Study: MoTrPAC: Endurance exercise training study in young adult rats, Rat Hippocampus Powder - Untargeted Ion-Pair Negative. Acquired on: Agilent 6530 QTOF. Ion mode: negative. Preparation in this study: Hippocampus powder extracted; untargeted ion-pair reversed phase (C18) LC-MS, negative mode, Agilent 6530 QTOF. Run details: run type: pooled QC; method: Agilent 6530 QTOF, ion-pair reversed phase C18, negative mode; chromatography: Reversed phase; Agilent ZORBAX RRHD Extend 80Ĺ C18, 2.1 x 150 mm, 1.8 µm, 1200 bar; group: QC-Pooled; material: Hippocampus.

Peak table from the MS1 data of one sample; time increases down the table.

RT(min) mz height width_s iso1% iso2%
14.36 1190.040 1.7e3 27 - -
14.36 1175.016 1.7e3 22 - -
14.36 1145.015 1.7e3 15 - -
14.36 994.011 1.7e3 19 61 -
14.36 498.283 1.6e3 13 - -
14.36 1048.039 1.4e3 8 - -
14.36 1079.010 1.4e3 27 - -
14.36 939.999 1.4e3 23 85 -
14.36 1075.019 1.4e3 29 - -
14.36 435.092 1.1e3 4 - -
14.36 520.068 9.5e2 6 - -
14.36 554.288 9.0e2 12 - -
14.36 881.003 8.9e2 8 - -
14.38 471.254 4.1e3 28 - -
14.38 1138.021 2.1e3 18 85 86
14.38 1132.035 2.1e3 31 - -
14.38 1147.012 2.1e3 14 - -
14.38 1112.021 1.9e3 12 - -
14.38 1105.013 1.8e3 18 - -
14.38 1084.024 1.8e3 24 - -
14.38 1028.013 1.8e3 9 - -
14.38 1197.018 1.7e3 9 - -
14.38 1006.014 1.7e3 23 - -
14.38 1088.037 1.6e3 20 - -
14.38 1080.023 1.6e3 25 - -
14.38 750.387 1.6e3 5 - -
14.38 1094.031 1.6e3 23 - -
14.38 1177.014 1.6e3 8 - -
14.38 1114.027 1.6e3 23 - -
14.38 1050.027 1.6e3 22 - -
14.38 1058.026 1.4e3 38 - -
14.38 605.043 1.4e3 5 - -
14.38 1082.014 1.4e3 12 - -
14.38 1023.011 1.4e3 23 - -
14.38 485.270 1.4e3 33 - -
14.38 407.256 1.2e3 13 - -
14.38 991.013 1.2e3 11 - -
14.38 969.012 9.9e2 11 - -
14.38 724.023 8.9e2 15 - -
14.40 1052.024 1.9e3 24 - -
14.40 1122.022 1.8e3 30 - -
14.40 1010.024 1.8e3 23 - -
14.40 1104.024 1.7e3 25 - -
14.40 1097.016 1.7e3 19 100 -
14.40 1060.021 1.6e3 10 - -
14.40 1149.017 1.6e3 24 105 -
14.40 1187.026 1.6e3 15 96 -
14.40 1090.017 1.6e3 20 85 -
14.40 440.150 1.5e3 4 - -
14.40 1073.018 1.5e3 16 - -
14.40 1195.009 1.5e3 7 - -
14.40 1036.019 1.4e3 23 - -
14.40 464.122 1.3e3 11 - -
14.40 946.011 1.3e3 18 - -
14.40 944.009 1.2e3 18 - -
14.40 971.002 1.2e3 23 96 -
14.40 932.017 1.0e3 10 - -
14.40 978.013 1.0e3 9 - -
14.41 572.295 3.9e3 7 47 -
14.41 1167.021 2.1e3 20 91 80
14.41 872.206 2.1e3 7 - -
14.41 1162.021 1.8e3 21 - -
14.41 1086.019 1.7e3 15 81 -
14.41 1119.009 1.6e3 15 - -
14.41 1056.007 1.5e3 5 - -
14.41 1051.009 1.3e3 16 - -
14.41 935.005 1.2e3 17 - -
14.43 1061.929 3.2e3 9 - -
14.43 976.960 3.1e3 14 - -
14.43 1124.026 2.1e3 21 59 -
14.43 1062.011 2.0e3 21 - -
14.43 1162.041 2.0e3 20 - -
14.43 1182.024 1.9e3 11 - -
14.43 1170.038 1.8e3 29 - -
14.43 1026.009 1.8e3 14 58 -
14.43 1157.008 1.8e3 18 - -
14.43 1070.021 1.8e3 25 - -
14.43 702.256 1.7e3 7 - -
14.43 1106.020 1.7e3 15 - -
14.43 1174.032 1.7e3 32 - -
14.43 1046.016 1.6e3 14 96 89
14.43 617.282 1.6e3 8 - -
14.43 1142.037 1.6e3 35 - -
14.43 1042.155 1.6e3 8 - -
14.43 1032.006 1.6e3 6 - -
14.43 1100.033 1.5e3 23 - -
14.43 996.011 1.3e3 10 - -
14.43 976.011 1.1e3 15 - -
14.43 461.146 1.1e3 6 - -
14.43 962.003 1.1e3 11 - -
14.43 1103.198 1.1e3 7 - -
14.43 1009.022 1.1e3 9 - -
14.43 387.017 1.0e3 14 - -
14.43 1015.001 1.0e3 10 - -
14.43 495.317 1.0e3 15 - -
14.43 979.002 9.4e2 12 - -
14.45 891.979 3.6e3 12 35 -
14.45 1146.901 3.1e3 10 29 -
14.45 379.147 2.9e3 9 - -
14.45 475.307 2.3e3 8 - -
14.45 563.349 1.7e3 10 - -
14.45 957.183 1.7e3 7 39 -
14.45 1189.031 1.7e3 27 - -
14.45 1184.037 1.6e3 17 70 -
14.45 801.970 1.6e3 5 - -
14.45 1068.025 1.5e3 16 71 -
14.45 1055.027 1.4e3 12 - -
14.45 551.309 1.3e3 16 - -
14.45 618.280 1.3e3 9 - -
14.45 648.324 1.3e3 7 - -
14.45 964.007 1.1e3 7 - -
14.45 949.011 8.9e2 10 - -
14.46 503.369 3.3e3 5 31 -
14.46 1184.018 2.2e3 18 53 84
14.46 1133.009 1.8e3 17 - -
14.46 1092.027 1.8e3 29 - -
14.46 1178.031 1.7e3 26 - -
14.46 1127.134 1.4e3 4 - -
14.46 1193.011 1.4e3 11 - -
14.46 968.014 1.3e3 22 - -
14.46 914.011 1.2e3 16 - -
14.46 1024.997 1.1e3 10 - -
14.46 309.144 1.0e3 9 - -
14.46 493.324 9.4e2 21 - -
14.48 1160.032 1.9e3 32 - -
14.48 1086.033 1.7e3 18 - -
14.48 1024.016 1.7e3 27 - -
14.48 1008.022 1.5e3 15 - -
14.48 1037.009 1.5e3 13 - -
14.48 986.015 1.4e3 19 - -
14.48 1048.027 1.4e3 24 - -
14.48 970.020 1.3e3 21 - -
14.48 998.019 1.3e3 20 - -
14.48 966.002 1.3e3 40 - -
14.48 938.020 1.1e3 24 - -
14.48 932.004 9.1e2 11 - -
14.50 130.943 2.9e3 41 - -
14.50 472.329 2.2e3 6 - -
14.50 1102.032 1.9e3 15 - -
14.50 1144.033 1.9e3 26 - -
14.50 390.303 1.9e3 11 - -
14.50 1154.037 1.7e3 32 - -
14.50 1088.018 1.6e3 16 - -
14.50 1195.028 1.4e3 10 - -
14.50 1010.010 1.3e3 23 - -
14.50 1000.021 1.2e3 17 - -
14.50 950.000 1.1e3 9 - -
14.50 988.030 9.9e2 9 - -
14.50 959.000 9.3e2 15 - -
14.51 996.719 3.5e3 20 - -
14.51 1198.035 2.0e3 32 - -
14.51 1130.033 1.9e3 24 - -
14.51 1082.036 1.6e3 16 - -
14.51 1134.027 1.6e3 21 - -
14.51 1002.016 1.4e3 14 72 109
14.51 1123.009 1.3e3 14 - -
14.51 985.004 1.3e3 15 - -
14.51 1056.029 1.3e3 16 - -
14.51 1073.027 1.2e3 12 - -
14.51 727.572 9.6e2 13 - -
14.53 316.917 2.2e3 7 - -
14.53 1176.035 1.8e3 24 - -
14.53 1192.040 1.8e3 37 - -
14.53 1060.036 1.6e3 6 - -
14.53 556.281 1.6e3 13 - -
14.53 1026.023 1.5e3 19 - -
14.53 990.017 1.5e3 19 - -
14.53 1105.022 1.3e3 10 93 -
14.53 553.996 1.3e3 17 - -
14.53 978.013 1.2e3 6 74 -
14.55 1034.007 2.2e3 26 - -
14.55 1180.040 2.1e3 16 - -
14.55 1078.014 1.8e3 20 - -
14.55 1140.035 1.7e3 20 - -
14.55 542.305 1.5e3 39 - -
14.55 467.281 1.4e3 8 - -
14.55 948.001 1.2e3 10 - -
14.55 1083.024 1.1e3 13 - -
14.55 205.157 9.5e2 5 - -
14.56 663.304 2.7e3 6 60 -
14.56 982.017 2.3e3 26 - -
14.56 1138.034 1.9e3 12 - -
14.56 1020.016 1.6e3 24 60 -
14.56 401.896 1.6e3 9 - -
14.56 1156.016 1.6e3 12 - -
14.56 1030.019 1.5e3 7 - -
14.56 1188.041 1.4e3 21 - -
14.56 1046.032 1.3e3 10 - -
14.56 1016.028 1.2e3 8 - -
14.56 1129.024 1.2e3 13 - -
14.56 886.026 1.1e3 5 - -
14.56 973.001 9.0e2 8 - -
14.56 465.303 8.8e2 20 - -
14.58 309.169 2.7e3 4 - -
14.58 1066.018 2.1e3 21 - -
14.58 554.295 1.8e3 12 - -
14.58 586.318 1.7e3 12 - -
14.58 1120.027 1.4e3 6 - -
14.58 632.266 1.3e3 19 - -
14.58 1116.036 1.3e3 16 - -
14.58 469.023 1.2e3 33 - -
14.58 387.020 9.7e2 8 - -
14.58 1109.017 9.6e2 12 - -
14.58 1001.016 9.2e2 10 - -
14.60 1075.960 3.0e3 11 - -
14.60 667.614 1.3e3 14 - -
14.60 551.315 1.2e3 11 - -
14.60 1191.039 1.1e3 9 - -
14.60 1097.027 9.7e2 10 - -
14.60 1071.019 9.4e2 6 - -
14.60 1019.023 9.3e2 12 - -
14.60 938.008 8.8e2 11 - -
14.61 745.457 4.1e3 6 - -
14.61 482.123 2.3e3 11 51 -
14.61 824.543 2.2e3 7 - -
14.61 1152.025 1.9e3 13 - -
14.61 624.340 1.9e3 7 - -
14.61 1155.175 1.9e3 8 50 -
14.61 323.165 1.6e3 8 - -
14.61 937.397 1.6e3 5 - -
14.61 1102.019 1.5e3 8 - -
14.61 505.338 1.4e3 10 - -
14.61 495.323 1.3e3 10 - -
14.61 768.443 1.2e3 5 - -
14.61 986.226 1.1e3 8 - -
14.61 970.022 1.1e3 11 - -
14.61 1115.010 9.8e2 12 - -
14.61 618.293 9.0e2 8 - -
14.63 496.299 4.2e3 6 - -
14.63 990.986 4.0e3 12 43 -
14.63 746.472 2.0e3 7 - -
14.63 688.220 1.9e3 7 - -
14.63 1186.044 1.5e3 24 - -
14.63 498.294 1.4e3 14 - -
14.63 607.378 1.3e3 9 - -
14.63 1150.037 1.3e3 20 58 -
14.63 1119.026 1.1e3 8 - -
14.63 554.003 9.7e2 11 - -
14.65 906.012 4.3e3 7 31 22
14.65 1075.975 3.0e3 8 - -
14.65 227.202 3.0e3 10 - -
14.65 985.235 3.0e3 6 - -
14.65 518.268 2.5e3 6 - -
14.65 565.331 1.6e3 6 - -
14.65 571.852 1.5e3 15 - -
14.65 560.152 1.1e3 9 - -
14.65 515.291 1.0e3 4 - -
14.65 964.018 9.8e2 10 - -
14.65 527.325 9.0e2 6 - -
14.65 932.029 8.8e2 8 - -
14.66 815.271 3.9e3 8 51 -
14.66 544.269 2.9e3 29 - -
14.66 985.223 2.8e3 8 - -
14.66 810.584 2.7e3 15 - -
14.66 1070.201 2.4e3 8 - -
14.66 475.172 2.2e3 9 - -
14.66 353.199 2.1e3 5 - -
14.66 506.203 2.1e3 5 - -
14.66 731.297 2.0e3 8 - -
14.66 374.160 1.6e3 6 - -
14.66 732.296 1.6e3 7 - -
14.66 563.123 1.5e3 9 - -
14.66 731.612 1.4e3 12 - -
14.66 557.175 1.3e3 10 - -
14.66 1139.033 1.3e3 8 - -
14.66 648.319 1.3e3 5 - -
14.66 955.990 1.2e3 9 - -
14.66 1088.035 1.2e3 11 - -
14.66 823.602 1.1e3 16 - -
14.66 787.601 1.0e3 12 - -
14.66 806.614 9.9e2 17 - -
14.66 573.354 9.8e2 5 - -
14.66 1153.033 9.2e2 10 - -
14.66 986.004 9.2e2 15 - -
14.68 478.149 2.6e3 8 - -
14.68 824.556 2.4e3 6 - -
14.68 489.365 2.1e3 15 46 -
14.68 573.316 1.8e3 6 - -
14.68 1052.033 1.4e3 5 - -
14.68 727.585 1.4e3 8 - -
14.68 1012.013 1.2e3 18 - -
14.68 1118.027 1.1e3 16 - -
14.68 132.924 1.1e3 15 - -
14.68 1096.028 1.0e3 11 - -
14.68 823.027 9.8e2 10 - -
14.68 994.014 9.5e2 10 - -
14.70 734.411 3.4e3 6 - -
14.70 397.225 2.1e3 4 - -
14.70 788.613 9.5e2 15 - -
14.70 568.102 9.2e2 10 - -
14.70 1032.028 9.2e2 7 - -
14.71 481.256 3.4e3 6 - -
14.71 1038.425 3.4e3 9 50 -
14.71 494.296 3.0e3 25 - -
14.71 586.325 1.8e3 15 - -
14.71 667.624 1.6e3 15 - -
14.71 728.593 1.5e3 19 - -
14.71 1128.040 1.3e3 10 - -
14.71 587.324 1.2e3 25 - -
14.71 1144.039 1.2e3 8 - -
14.71 143.991 1.1e3 17 - -
14.71 1138.045 1.0e3 8 - -
14.71 323.170 1.0e3 9 - -
14.71 597.307 8.9e2 6 - -
14.73 931.463 3.9e3 6 - -
14.73 1044.172 3.7e3 7 41 17
14.73 1129.148 3.6e3 7 37 -
14.73 728.268 2.2e3 8 - -
14.73 1123.399 2.0e3 8 - -
14.73 441.253 1.6e3 9 - -
14.73 1106.026 1.4e3 7 - -
14.73 1120.026 1.1e3 15 - -
14.73 528.471 9.4e2 6 - -
14.75 786.268 4.1e3 5 35 -
14.75 783.294 3.4e3 6 35 -
14.75 570.329 3.3e3 14 - -
14.75 632.277 1.8e3 26 - -
14.75 529.300 1.5e3 5 - -
14.75 485.277 1.4e3 16 - -
14.75 902.421 1.2e3 11 - -
14.75 1132.031 1.0e3 10 - -
14.76 676.225 3.2e3 9 - -
14.76 494.290 3.0e3 19 - -
14.76 253.216 2.4e3 8 - -
14.76 880.439 1.7e3 8 76 -
14.76 1159.518 1.6e3 5 - -
14.76 1185.078 1.2e3 7 - -
14.76 811.599 1.0e3 15 - -
14.78 845.180 3.5e3 7 - -
14.78 730.621 3.1e3 15 - -
14.78 494.329 2.6e3 20 52 -
14.78 930.157 2.4e3 8 - -
14.78 1015.135 2.3e3 6 45 -
14.78 672.250 1.8e3 7 - -
14.78 945.477 1.7e3 6 - -
14.78 955.976 1.6e3 12 - -
14.78 491.323 1.5e3 20 - -
14.78 558.296 1.4e3 15 - -
14.78 456.331 1.3e3 7 - -
14.78 1138.538 1.2e3 4 - -
14.78 883.617 1.1e3 18 - -
14.78 141.016 9.2e2 10 - -
14.78 1148.040 9.1e2 9 - -
14.80 522.302 3.4e3 8 - -
14.80 1040.035 2.7e3 18 45 -
14.80 637.274 2.7e3 6 26 -
14.80 967.460 1.8e3 7 52 -
14.80 1100.110 1.7e3 6 - -
14.80 882.460 1.2e3 8 - -
14.80 1052.435 1.1e3 7 - -
14.80 663.290 1.1e3 5 - -
14.80 984.992 1.0e3 16 - -
14.80 1170.018 9.6e2 8 - -
14.80 541.310 9.1e2 8 - -
14.81 894.455 2.4e3 5 63 -
14.81 916.437 1.7e3 8 - -
14.81 629.244 1.4e3 4 - -
14.81 727.591 1.3e3 14 - -
14.81 669.296 1.3e3 6 43 -
14.81 495.211 1.2e3 6 - -
14.81 785.495 1.2e3 5 71 -
14.81 786.202 1.0e3 4 - -
14.81 807.477 1.0e3 5 - -
14.81 701.228 9.8e2 6 - -
14.83 616.249 3.3e3 8 - -
14.83 557.421 3.0e3 16 - -
14.83 533.285 2.2e3 9 - -
14.83 822.609 1.9e3 21 77 -
14.83 492.163 1.9e3 6 - -
14.83 489.188 1.6e3 6 - -
14.83 613.273 1.6e3 6 - -
14.83 472.001 1.4e3 23 - -
14.83 938.419 1.4e3 5 53 -
14.83 475.330 1.3e3 15 - -
14.83 1023.398 1.3e3 7 - -
14.83 852.579 9.5e2 4 - -
14.83 307.193 9.4e2 5 - -
14.85 557.382 3.9e3 6 - -
14.85 626.346 3.7e3 6 - -
14.85 835.046 3.6e3 6 - -
14.85 658.416 3.5e3 4 54 -
14.85 694.233 3.4e3 5 - -
14.85 606.280 3.1e3 6 - -
14.85 850.467 3.0e3 5 - -
14.85 651.374 3.0e3 5 38 -
14.85 554.299 2.1e3 9 - -
14.85 610.258 2.1e3 5 - -
14.85 758.335 1.5e3 5 71 -
14.85 727.643 1.5e3 15 - -
14.85 582.280 1.4e3 7 - -
14.85 378.155 1.3e3 4 - -
14.85 1006.006 1.1e3 7 - -
14.85 571.191 1.0e3 5 - -
14.85 714.301 9.8e2 5 - -
14.85 637.356 9.3e2 14 - -
14.86 673.356 2.4e3 5 - -
14.86 731.622 1.9e3 18 - -
14.86 493.337 1.7e3 14 - -
14.86 1174.969 1.7e3 7 - -
14.86 408.189 1.6e3 5 - -
